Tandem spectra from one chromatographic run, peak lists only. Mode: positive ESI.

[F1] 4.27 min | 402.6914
{"msms": [[79.075,9],[185.047,9],[187.040,9],[209.143,14],[219.098,10],[256.811,9],[272.912,12],[281.932,13],[300.105,9],[303.066,17],[306.840,14],[331.049,28],[331.155,13],[338.166,18],[349.065,12],[365.857,12],[367.895,15],[402.691,100]]}

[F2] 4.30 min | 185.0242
{"msms": [[120.979,18],[127.110,20],[128.065,30],[131.047,27],[134.053,19],[142.984,100],[143.089,19],[151.070,23],[152.135,19],[156.012,32],[156.051,25],[158.038,19],[161.040,65],[170.043,90],[172.966,68],[174.970,17],[176.973,19],[181.009,28]]}

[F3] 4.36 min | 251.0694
{"msms": [[83.087,10],[158.996,7],[159.079,6],[164.988,8],[172.049,7],[184.969,7],[187.017,7],[194.064,12],[198.915,6],[199.079,11],[201.048,4],[206.003,7],[209.978,6],[226.937,7],[230.937,9],[251.071,100]]}

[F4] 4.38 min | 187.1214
{"msms": [[84.962,11],[117.032,13],[133.098,8],[152.065,17],[163.034,12],[163.112,8],[165.087,9],[176.063,14],[179.997,9],[181.018,21],[181.951,12],[187.120,100]]}

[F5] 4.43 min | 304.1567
{"msms": [[178.943,11],[179.157,20],[202.064,13],[202.954,12],[203.192,21],[221.098,12],[229.089,21],[240.064,12],[259.099,56],[260.099,13],[263.070,14],[265.089,13],[281.076,28],[287.078,11],[290.082,100],[290.294,13],[299.898,14],[302.097,35]]}

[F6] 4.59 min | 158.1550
{"msms": [[90.977,18],[102.087,8],[106.992,7],[114.970,6],[121.103,6],[125.003,40],[134.979,11],[137.130,9],[142.985,9],[158.155,100]]}

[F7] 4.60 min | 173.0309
{"msms": [[90.904,13],[97.004,9],[130.008,9],[132.003,21],[137.160,24],[144.002,15],[150.015,100],[155.971,15],[168.182,5],[170.045,29]]}

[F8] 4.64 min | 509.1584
{"msms": [[167.118,15],[251.069,60],[252.070,16],[259.256,12],[265.046,12],[265.087,10],[269.077,26],[281.078,100],[282.084,29],[299.094,31],[304.033,12],[308.913,11],[324.183,10],[380.871,10],[408.916,11],[428.133,12],[452.844,12],[476.898,11]]}

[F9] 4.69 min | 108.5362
{"msms": [[91.956,7],[96.011,24],[97.515,10],[98.016,13],[98.512,100]]}

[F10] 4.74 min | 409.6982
{"msms": [[130.064,4],[152.062,2],[206.898,2],[239.013,2],[242.943,2],[285.140,2],[335.303,3],[338.660,3],[360.182,3],[366.191,2],[366.395,2],[378.934,2],[388.652,4],[388.895,4],[389.136,3],[394.000,2],[398.145,2],[409.700,100]]}

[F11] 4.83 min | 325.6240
{"msms": [[113.962,48],[181.081,42],[195.085,42],[203.035,52],[205.049,42],[214.063,48],[220.088,69],[240.110,46],[241.086,48],[256.862,43],[259.094,63],[271.095,55],[272.063,45],[285.112,100],[297.114,97],[306.033,45],[312.082,43],[314.086,46]]}

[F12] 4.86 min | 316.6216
{"msms": [[84.959,10],[148.991,9],[149.058,32],[150.084,14],[155.054,10],[229.089,12],[241.083,9],[245.305,12],[248.117,10],[251.094,9],[259.087,9],[264.913,9],[282.094,100],[291.101,16],[294.105,26],[296.917,9],[303.088,10],[310.276,12]]}

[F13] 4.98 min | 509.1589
{"msms": [[213.162,11],[228.748,13],[229.088,23],[251.067,29],[265.086,20],[267.097,17],[269.075,19],[281.048,28],[281.080,100],[299.089,44],[379.863,13],[388.895,24],[414.845,12],[426.893,12],[446.862,20],[462.314,14],[472.731,11],[479.192,15]]}

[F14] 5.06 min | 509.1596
{"msms": [[168.853,9],[251.070,58],[252.076,18],[257.082,12],[269.076,27],[281.079,100],[282.084,33],[291.904,11],[299.090,30],[300.099,20],[320.182,9],[322.108,12],[351.842,13],[404.852,13],[414.440,14],[436.791,10],[450.983,14],[490.080,11]]}

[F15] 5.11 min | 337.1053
{"msms": [[217.003,3],[222.939,4],[230.931,4],[234.899,4],[258.895,4],[267.095,5],[272.899,5],[273.141,3],[294.913,5],[299.091,4],[301.063,4],[308.902,4],[308.986,6],[312.932,10],[324.901,6],[330.944,4],[335.199,5],[337.108,100]]}

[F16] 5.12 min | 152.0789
{"msms": [[97.989,23],[117.037,55],[120.053,12],[128.017,60],[129.054,64],[131.976,29],[132.040,26],[133.922,26],[138.067,100],[147.020,32],[150.082,55],[152.079,76]]}

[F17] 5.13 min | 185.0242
{"msms": [[96.014,17],[115.961,8],[131.049,18],[133.042,18],[142.986,44],[143.989,16],[152.062,8],[156.028,23],[156.958,8],[158.811,12],[159.977,8],[161.035,46],[161.083,18],[167.108,13],[169.056,15],[170.042,100],[172.966,18]]}

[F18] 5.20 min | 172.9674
{"msms": [[84.961,13],[99.000,18],[122.020,15],[131.014,13],[150.013,100],[155.077,12],[161.075,15],[167.089,8],[170.988,20]]}

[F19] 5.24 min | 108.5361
{"msms": [[82.013,42],[86.007,47],[87.003,100]]}

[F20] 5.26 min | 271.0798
{"msms": [[106.083,37],[175.031,37],[177.038,36],[181.018,47],[183.032,56],[209.006,49],[218.028,36],[229.088,100],[231.057,40],[233.050,49],[242.046,56],[242.927,43],[246.057,59],[247.922,36],[251.041,54],[257.072,50],[260.087,70],[261.917,37]]}

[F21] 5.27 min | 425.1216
{"msms": [[158.979,10],[195.097,11],[270.888,10],[275.281,11],[288.926,17],[294.285,13],[304.069,11],[331.079,11],[335.048,9],[336.125,12],[342.213,10],[350.065,10],[362.879,11],[384.117,13],[395.083,41],[417.962,12],[421.941,10],[425.125,100]]}

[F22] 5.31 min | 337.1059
{"msms": [[81.020,7],[95.048,7],[134.999,20],[145.099,7],[167.058,9],[179.086,7],[187.067,13],[197.090,7],[234.095,8],[264.828,7],[266.020,7],[273.111,11],[280.902,7],[287.890,8],[306.841,7],[312.939,8],[318.105,8],[337.108,100]]}

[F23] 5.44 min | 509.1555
{"msms": [[205.950,7],[251.067,53],[252.073,7],[265.083,6],[269.081,9],[281.043,7],[281.079,100],[282.081,12],[299.091,53],[300.087,6],[359.877,7],[386.110,6],[399.409,6],[410.851,7],[416.078,6],[446.854,6],[446.959,11],[487.987,8]]}

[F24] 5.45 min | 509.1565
{"msms": [[219.784,8],[251.071,37],[251.102,7],[259.096,8],[260.921,7],[280.870,5],[281.077,100],[282.082,16],[299.085,22],[300.089,5],[391.359,5],[394.275,6],[401.110,6],[402.026,6],[477.340,6],[481.038,6],[491.650,6],[501.076,6]]}

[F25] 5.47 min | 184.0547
{"msms": [[96.028,16],[131.954,13],[133.979,13],[134.016,12],[142.987,29],[144.027,17],[152.031,15],[156.134,18],[159.968,44],[161.038,100],[162.953,15],[168.048,16],[170.042,75],[172.091,11],[173.047,16],[174.974,10],[179.050,31],[184.052,16]]}

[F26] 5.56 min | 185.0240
{"msms": [[97.971,18],[114.098,28],[126.959,12],[128.065,15],[128.946,20],[142.051,12],[142.983,28],[157.066,16],[158.979,18],[161.037,100],[161.097,15],[162.005,13],[162.047,24],[162.978,14],[170.043,74],[171.060,22],[174.082,12],[179.049,32]]}

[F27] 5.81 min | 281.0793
{"msms": [[181.091,10],[184.936,11],[195.099,7],[205.075,8],[211.955,8],[216.941,12],[222.944,7],[223.103,10],[229.080,11],[235.948,10],[252.915,7],[255.038,10],[257.013,9],[257.159,10],[259.154,11],[270.859,14],[270.921,9],[281.082,100]]}

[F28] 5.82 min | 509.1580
{"msms": [[176.044,12],[249.107,100],[250.118,13],[251.071,74],[251.128,14],[259.943,14],[265.084,12],[267.088,12],[269.079,18],[281.080,89],[282.092,12],[299.094,58],[308.918,15],[352.849,11],[429.341,12],[446.860,13],[465.921,14],[472.330,12]]}

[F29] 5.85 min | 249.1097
{"msms": [[123.099,8],[158.964,9],[168.986,8],[174.984,7],[175.037,6],[179.002,7],[191.916,6],[198.949,8],[201.053,10],[205.104,5],[229.104,10],[230.100,8],[232.904,8],[244.963,9],[249.112,100]]}

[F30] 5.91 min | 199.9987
{"msms": [[108.084,10],[115.055,9],[138.966,9],[140.105,10],[157.040,10],[157.964,9],[158.004,25],[159.968,9],[167.039,13],[175.975,18],[176.015,16],[176.042,20],[176.981,100],[180.991,10],[185.049,10],[193.978,11],[194.994,14],[199.997,53]]}

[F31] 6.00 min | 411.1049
{"msms": [[176.007,8],[203.034,12],[258.915,10],[271.932,15],[274.888,8],[329.902,9],[331.029,9],[349.145,10],[352.866,9],[354.882,11],[365.097,16],[368.884,17],[369.384,10],[370.885,15],[388.894,14],[402.392,10],[409.241,9],[411.102,100]]}

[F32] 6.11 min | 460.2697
{"msms": [[101.869,15],[119.085,100],[135.079,42],[193.002,16],[281.131,23],[282.141,15],[286.864,16],[307.917,21],[331.881,14],[341.758,16],[347.935,14],[360.856,14],[374.187,16],[388.354,16],[415.218,91],[422.826,16],[425.913,19],[438.901,18]]}

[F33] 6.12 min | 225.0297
{"msms": [[87.006,11],[137.021,12],[138.033,16],[141.015,100],[145.010,13],[150.026,13],[169.058,11],[174.986,10],[184.205,14],[193.013,36],[202.016,44],[210.074,11],[211.019,37],[212.018,24],[214.023,21],[218.982,14],[222.007,11],[225.026,11]]}

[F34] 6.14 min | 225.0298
{"msms": [[138.034,31],[141.015,93],[155.029,16],[157.050,12],[184.972,21],[189.064,15],[194.944,15],[200.995,18],[202.016,20],[203.009,44],[203.052,12],[208.985,12],[211.022,100],[212.023,32],[214.020,45],[214.998,22],[223.003,31],[225.026,19]]}

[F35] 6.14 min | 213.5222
{"msms": [[74.930,9],[84.961,13],[126.983,10],[140.919,8],[141.017,100],[142.016,14],[143.992,13],[153.019,8],[161.043,11],[170.039,11],[189.049,11],[193.055,9],[194.955,11],[202.013,69],[203.008,11],[204.985,9],[211.018,25],[212.016,11]]}

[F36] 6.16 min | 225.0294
{"msms": [[105.040,12],[126.010,13],[138.033,8],[141.015,100],[142.018,24],[146.026,9],[152.992,18],[154.002,10],[184.186,9],[185.051,14],[191.178,10],[202.011,28],[203.018,16],[209.025,13],[211.019,63],[220.011,10],[223.024,16],[225.030,11]]}

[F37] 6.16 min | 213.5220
{"msms": [[101.985,12],[113.008,13],[141.013,84],[143.995,22],[146.028,14],[152.031,12],[154.004,14],[160.940,14],[170.038,11],[187.044,14],[194.897,13],[194.947,13],[202.015,100],[203.014,46],[203.802,13],[206.977,11],[211.016,76],[212.021,30]]}

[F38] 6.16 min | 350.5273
{"msms": [[126.006,9],[128.001,6],[138.046,6],[140.028,20],[141.002,9],[195.024,65],[195.990,6],[214.002,9],[232.013,14],[250.024,19],[320.885,6],[330.888,6],[339.020,100],[340.020,27],[341.018,6],[341.370,7],[348.024,52],[349.017,15]]}

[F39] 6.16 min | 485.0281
{"msms": [[140.028,30],[186.024,25],[195.024,92],[228.115,21],[229.082,26],[232.011,39],[255.966,20],[339.019,67],[340.021,100],[340.940,25],[348.024,67],[349.026,61],[371.035,25],[405.781,32],[413.013,27],[428.851,54],[446.868,24],[485.025,67]]}

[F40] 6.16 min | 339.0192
{"msms": [[135.113,7],[140.031,6],[141.012,12],[160.049,8],[195.024,37],[220.988,6],[263.019,8],[270.951,9],[305.039,7],[308.908,14],[312.367,11],[313.236,6],[314.994,11],[315.067,8],[316.074,9],[329.866,8],[337.106,100],[339.021,8]]}

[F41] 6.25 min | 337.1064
{"msms": [[141.130,7],[213.896,6],[229.071,8],[245.876,6],[258.898,6],[259.076,6],[260.925,8],[276.914,7],[285.070,6],[288.905,7],[289.984,7],[299.910,9],[303.114,6],[306.900,6],[307.061,8],[308.906,7],[312.921,8],[337.106,100]]}

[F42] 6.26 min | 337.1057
{"msms": [[159.110,6],[183.022,5],[183.071,6],[252.070,7],[266.065,6],[290.061,7],[291.905,9],[292.975,7],[294.925,6],[295.925,9],[303.124,6],[308.911,13],[309.322,8],[312.931,6],[320.250,7],[335.033,6],[335.162,13],[337.103,100]]}

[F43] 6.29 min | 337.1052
{"msms": [[103.075,7],[139.149,6],[203.179,6],[231.084,6],[250.922,7],[263.922,5],[281.918,7],[287.943,6],[290.899,19],[298.898,7],[304.914,11],[314.997,6],[315.119,8],[317.181,6],[332.933,5],[333.789,5],[335.232,5],[337.105,100]]}

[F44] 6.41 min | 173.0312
{"msms": [[84.960,6],[117.012,9],[132.007,9],[140.036,16],[149.973,4],[150.014,100],[163.029,10],[168.026,17],[170.041,11],[173.033,11]]}

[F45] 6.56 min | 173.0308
{"msms": [[84.959,8],[88.012,9],[128.064,11],[131.062,10],[143.995,10],[148.020,10],[150.014,100],[150.038,7],[151.940,8],[161.035,30],[167.950,11],[168.027,15],[173.027,9]]}

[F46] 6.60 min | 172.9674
{"msms": [[80.990,9],[84.961,12],[127.005,7],[132.003,17],[142.982,9],[148.013,11],[150.014,100],[151.016,14],[155.969,7],[160.075,7],[161.036,10],[167.949,6],[170.040,14]]}

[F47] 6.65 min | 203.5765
{"msms": [[136.075,7],[140.028,9],[141.042,7],[143.085,8],[160.055,14],[169.053,14],[177.044,10],[178.035,8],[178.057,100],[179.061,13],[187.062,49],[188.067,12],[189.070,8],[189.788,9],[190.064,9],[192.074,13],[193.053,10],[201.079,19]]}

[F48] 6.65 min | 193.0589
{"msms": [[122.018,12],[140.053,26],[150.024,18],[150.067,17],[152.986,14],[153.066,9],[160.049,12],[165.054,12],[169.899,10],[170.041,38],[177.998,12],[178.060,100],[184.966,19],[187.055,21],[189.909,13],[190.066,19],[190.146,13],[193.058,38]]}

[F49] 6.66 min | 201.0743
{"msms": [[129.071,15],[135.116,8],[158.969,16],[160.044,31],[163.042,23],[168.970,13],[176.951,10],[176.981,100],[178.038,20],[178.057,42],[178.224,21],[179.030,13],[181.993,24],[186.059,15],[187.064,40],[189.115,16],[194.992,20]]}

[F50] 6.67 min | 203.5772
{"msms": [[126.051,16],[138.021,14],[148.046,12],[149.034,16],[159.028,11],[160.018,15],[160.046,12],[170.040,16],[178.056,100],[183.054,20],[184.860,14],[184.964,13],[187.065,48],[189.055,21],[190.064,26],[192.067,16],[199.074,25],[201.073,33]]}

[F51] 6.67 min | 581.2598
{"msms": [[186.998,2],[188.100,2],[227.131,6],[262.926,2],[322.818,2],[337.105,11],[338.108,3],[350.147,2],[355.132,3],[375.195,2],[395.173,5],[418.327,2],[449.833,2],[466.200,2],[471.034,2],[483.870,2],[532.038,2],[581.257,100]]}

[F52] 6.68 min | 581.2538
{"msms": [[217.086,2],[321.152,2],[329.003,2],[337.108,12],[341.124,3],[349.044,2],[355.137,5],[395.168,7],[402.870,2],[408.863,2],[446.762,2],[460.950,2],[479.180,2],[493.252,3],[506.927,2],[541.101,2],[566.800,2],[581.258,100]]}

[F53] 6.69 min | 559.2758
{"msms": [[169.086,26],[187.096,100],[227.146,14],[237.124,15],[308.887,12],[325.156,13],[345.994,11],[411.857,22],[413.212,12],[419.274,12],[469.819,11],[495.205,16],[495.851,14],[500.483,13],[506.934,14],[508.004,11],[519.001,15],[559.270,70]]}

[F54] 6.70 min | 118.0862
{"msms": [[99.946,4],[118.087,100]]}

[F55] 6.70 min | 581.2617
{"msms": [[137.135,3],[191.077,5],[212.921,5],[227.126,3],[249.949,5],[259.102,9],[321.154,3],[337.105,17],[350.091,4],[395.173,8],[439.855,4],[447.342,4],[451.720,4],[459.832,4],[467.837,4],[513.687,4],[579.263,9],[581.258,100]]}

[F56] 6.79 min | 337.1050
{"msms": [[179.095,9],[195.871,6],[213.026,9],[239.975,6],[276.085,8],[278.917,6],[286.887,5],[288.924,6],[294.912,18],[296.901,5],[305.082,7],[312.918,6],[313.209,7],[313.947,6],[316.018,11],[323.390,8],[335.133,10],[337.102,100]]}

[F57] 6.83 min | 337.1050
{"msms": [[178.001,7],[195.116,8],[232.084,7],[236.859,7],[259.099,8],[275.018,9],[280.871,9],[292.908,13],[295.924,7],[296.920,8],[308.149,7],[313.149,8],[315.059,11],[315.103,10],[334.929,8],[335.188,7],[335.299,8],[337.103,100]]}

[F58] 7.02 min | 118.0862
{"msms": [[91.056,14],[97.010,10],[100.112,11],[118.088,100]]}

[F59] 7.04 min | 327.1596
{"msms": [[98.973,9],[142.079,9],[185.066,19],[201.096,11],[211.057,9],[217.053,14],[227.074,10],[229.048,10],[239.070,22],[241.052,17],[251.139,9],[271.093,48],[285.115,15],[286.133,14],[304.923,10],[307.908,13],[309.109,10],[327.164,100]]}

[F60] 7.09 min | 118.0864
{"msms": [[108.040,3],[118.086,100]]}

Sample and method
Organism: Citrus sinensis
Acquired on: maXis 4G
Preparation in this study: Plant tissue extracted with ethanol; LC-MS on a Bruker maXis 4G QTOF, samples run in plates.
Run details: genotype: rootstock: Sour Orange; strain: Parson Brown; hlb disease rating: 4.5; health: Sick; material: Budwood
Title: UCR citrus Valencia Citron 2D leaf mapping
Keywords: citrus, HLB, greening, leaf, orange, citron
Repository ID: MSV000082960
